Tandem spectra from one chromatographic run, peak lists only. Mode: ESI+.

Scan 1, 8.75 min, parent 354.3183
- 86.097[0.10]
- 117.074[0.07]
- 125.001[0.20]
- 184.074[1.00]
- 185.077[0.10]
- 264.268[0.08]

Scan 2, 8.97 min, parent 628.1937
- 223.064[0.51]
- 225.046[0.25]
- 281.051[0.19]
- 285.010[0.39]
- 299.061[0.43]
- 355.070[1.00]
- 356.071[0.30]
- 357.067[0.25]
- 359.030[0.27]
- 371.100[0.17]

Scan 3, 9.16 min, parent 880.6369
- 184.073[0.98]
- 264.268[0.18]
- 282.279[0.23]
- 283.019[1.00]
- 520.514[0.15]
- 538.519[0.78]
- 539.523[0.32]
- 556.528[0.76]
- 557.538[0.29]
- 601.516[0.28]

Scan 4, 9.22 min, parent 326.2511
- 114.001[0.08]
- 128.015[0.03]
- 242.158[0.06]
- 256.177[0.03]
- 270.192[0.06]
- 284.209[0.05]
- 326.253[1.00]

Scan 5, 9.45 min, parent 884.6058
- 264.271[0.01]
- 884.606[1.00]

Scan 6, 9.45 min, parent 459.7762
- 170.958[0.07]
- 188.973[0.08]
- 218.981[0.09]
- 236.995[0.08]
- 252.272[0.07]
- 264.269[1.00]
- 265.271[0.17]
- 282.283[0.08]
- 339.208[0.16]
- 341.203[0.09]

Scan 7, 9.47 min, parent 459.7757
- 160.975[0.10]
- 176.970[0.13]
- 218.981[0.15]
- 236.989[0.11]
- 252.268[0.10]
- 264.269[1.00]
- 265.273[0.26]
- 279.002[0.10]
- 282.277[0.08]
- 339.204[0.21]

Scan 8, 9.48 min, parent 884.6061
- 884.606[1.00]

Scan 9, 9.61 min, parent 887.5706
- 184.075[0.02]
- 264.270[0.03]
- 283.018[0.02]
- 370.268[0.01]
- 387.278[0.01]
- 546.525[0.02]
- 628.540[0.01]
- 884.603[0.02]
- 885.607[0.02]
- 887.570[1.00]

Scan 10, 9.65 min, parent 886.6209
- 184.075[0.06]
- 264.270[0.02]
- 283.019[0.06]
- 341.307[0.02]
- 627.538[0.01]
- 628.536[0.02]
- 883.522[0.02]
- 884.528[0.02]
- 884.606[0.04]
- 886.624[1.00]

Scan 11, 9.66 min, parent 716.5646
- 184.074[1.00]
- 195.003[0.11]
- 264.269[0.39]
- 282.280[0.12]
- 337.274[0.39]
- 338.277[0.12]
- 518.493[0.09]
- 575.502[0.09]
- 577.519[0.84]
- 578.522[0.30]

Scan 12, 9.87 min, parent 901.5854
- 139.150[0.01]
- 184.074[0.02]
- 264.265[0.01]
- 546.521[0.01]
- 587.541[0.01]
- 713.653[0.01]
- 736.514[0.02]
- 784.592[0.02]
- 785.583[0.01]
- 901.586[1.00]

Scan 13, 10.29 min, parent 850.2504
- 223.064[0.22]
- 281.052[0.15]
- 285.010[0.14]
- 299.062[0.32]
- 355.070[1.00]
- 356.071[0.36]
- 357.068[0.21]
- 359.028[0.27]
- 371.101[0.30]
- 429.088[0.18]

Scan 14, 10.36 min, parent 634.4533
- 80.948[0.10]
- 495.439[0.28]
- 576.495[1.00]
- 577.502[0.44]
- 578.512[0.09]
- 585.536[0.24]
- 586.532[0.09]
- 631.489[0.11]
- 631.539[0.22]
- 632.538[0.12]

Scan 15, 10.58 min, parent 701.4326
- 645.367[1.00]
- 646.372[0.42]
- 647.374[0.11]

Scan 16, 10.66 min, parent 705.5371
- 184.074[0.17]
- 198.865[0.03]
- 355.070[0.05]
- 356.074[0.05]
- 435.284[0.10]
- 618.512[0.12]
- 619.504[0.05]
- 687.534[0.05]
- 688.525[0.03]
- 705.539[1.00]

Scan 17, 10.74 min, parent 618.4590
- 80.947[0.06]
- 393.967[0.07]
- 475.987[0.06]
- 477.994[0.05]
- 540.005[0.10]
- 558.014[0.05]
- 560.501[1.00]
- 561.505[0.36]
- 562.511[0.08]
- 615.575[0.07]

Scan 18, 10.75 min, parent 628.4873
- 216.928[0.05]
- 267.119[0.04]
- 560.501[1.00]
- 561.500[0.53]
- 562.512[0.09]

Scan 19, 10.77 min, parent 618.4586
- 393.972[0.29]
- 455.985[0.35]
- 475.994[0.25]
- 477.991[0.45]
- 540.006[1.00]
- 541.007[0.23]
- 558.021[0.35]
- 560.507[0.55]
- 615.581[0.47]
- 616.572[0.25]

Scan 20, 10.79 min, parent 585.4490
- 123.041[0.02]
- 162.054[0.02]
- 181.084[0.03]
- 269.077[0.02]
- 529.268[0.02]
- 529.384[0.05]
- 530.392[0.04]
- 583.296[0.02]
- 583.461[0.03]
- 585.450[1.00]

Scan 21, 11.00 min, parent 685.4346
- 685.435[1.00]

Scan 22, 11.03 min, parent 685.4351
- 685.435[1.00]

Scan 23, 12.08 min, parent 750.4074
- 361.273[0.05]
- 709.380[1.00]
- 710.384[0.51]
- 711.379[0.53]
- 712.383[0.20]

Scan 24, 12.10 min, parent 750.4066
- 361.274[0.06]
- 709.381[1.00]
- 710.384[0.50]
- 711.380[0.53]
- 712.383[0.21]

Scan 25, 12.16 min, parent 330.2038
- 83.060[0.09]
- 107.060[0.05]
- 124.087[0.69]
- 148.087[0.35]
- 165.113[1.00]
- 166.098[0.17]
- 189.114[0.06]
- 207.124[0.24]
- 230.140[0.15]
- 231.125[0.04]

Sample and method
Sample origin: Homo sapiens
Mass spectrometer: maXis
Material: saliva
Time: time point 7
Extract: methanol
Project: SEED - Saliva Metabolomics
Repository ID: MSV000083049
